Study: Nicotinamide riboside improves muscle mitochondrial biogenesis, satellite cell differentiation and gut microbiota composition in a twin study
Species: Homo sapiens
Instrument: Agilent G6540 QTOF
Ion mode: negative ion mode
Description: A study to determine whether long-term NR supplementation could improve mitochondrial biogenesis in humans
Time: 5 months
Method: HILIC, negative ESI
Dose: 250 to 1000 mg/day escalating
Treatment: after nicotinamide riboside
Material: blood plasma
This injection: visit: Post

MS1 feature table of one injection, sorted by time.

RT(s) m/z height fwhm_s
7 304.996 9.5e2 4
7 638.993 9.3e2 6
7 865.008 8.8e2 10
7 643.008 8.6e2 4
7 278.991 8.4e2 18
7 470.989 1.2e3 6
7 651.005 1.0e3 18
7 773.013 9.3e2 4
8 320.995 1.0e3 7
8 739.003 8.5e2 4
9 742.997 8.4e2 11
9 424.991 1.2e3 14
10 531.003 9.9e2 6
10 827.005 8.6e2 7
10 288.993 8.6e2 10
10 302.988 1.3e3 5
10 476.991 1.2e3 9
10 244.986 1.2e3 4
10 663.001 1.1e3 17
10 627.004 1.1e3 11
10 642.993 1.1e3 7
10 763.003 1.1e3 18
10 975.000 8.9e2 6
10 895.011 8.9e2 6
10 860.998 8.7e2 6
11 352.988 1.3e3 7
11 422.996 1.2e3 9
11 738.994 1.1e3 6
11 478.993 1.1e3 6
11 819.009 8.9e2 13
11 926.994 8.5e2 5
11 730.996 8.4e2 2
12 516.996 1.2e3 7
12 539.002 1.1e3 4
12 550.996 1.2e3 18
13 428.994 1.0e3 12
13 286.991 1.0e3 10
13 274.989 8.4e2 6
13 240.992 9.0e2 13
13 664.995 8.4e2 6
13 316.995 8.4e2 4
14 536.997 1.2e3 7
14 330.992 1.1e3 9
14 292.988 9.6e2 10
14 847.006 8.2e2 5
15 402.996 1.3e3 12
15 250.993 1.1e3 7
15 256.987 1.1e3 9
15 901.000 9.6e2 7
15 731.001 8.9e2 6
15 805.007 8.7e2 4
15 254.988 8.3e2 10
15 403.002 1.1e3 6
15 342.990 1.1e3 12
15 629.004 1.1e3 12
15 226.991 9.6e2 8
15 644.994 9.4e2 10
15 553.002 9.0e2 6
15 797.005 8.3e2 8
16 750.997 9.7e2 11
16 859.014 8.5e2 6
16 252.991 9.3e2 6
17 562.996 1.0e3 4
17 608.996 1.0e3 14
17 430.996 1.0e3 7
17 643.006 9.7e2 9
17 835.001 8.8e2 8
18 537.004 1.3e3 12
18 492.991 1.2e3 12
18 540.997 1.0e3 5
18 795.001 9.7e2 12
18 516.999 1.3e3 3
18 871.005 1.1e3 14
18 817.006 9.2e2 4
18 320.995 9.1e2 3
18 907.011 8.2e2 10
19 316.990 1.3e3 19
19 480.992 1.2e3 11
19 236.981 9.4e2 13
19 638.994 8.9e2 4
19 1081.013 8.4e2 6
20 507.001 1.3e3 5
20 444.998 1.2e3 8
20 829.006 9.7e2 11
20 442.993 1.3e3 7
20 364.993 1.1e3 17
20 392.996 1.1e3 6
20 768.996 9.2e2 6
20 655.004 8.9e2 5
20 766.999 8.7e2 20
21 334.992 1.0e3 5
21 312.992 9.9e2 8
21 526.992 9.5e2 4
21 652.996 1.0e3 4
21 814.995 8.6e2 6
22 292.991 9.8e2 7
22 865.012 8.3e2 4
23 286.987 9.9e2 6
23 570.994 8.7e2 6
24 274.991 9.8e2 6
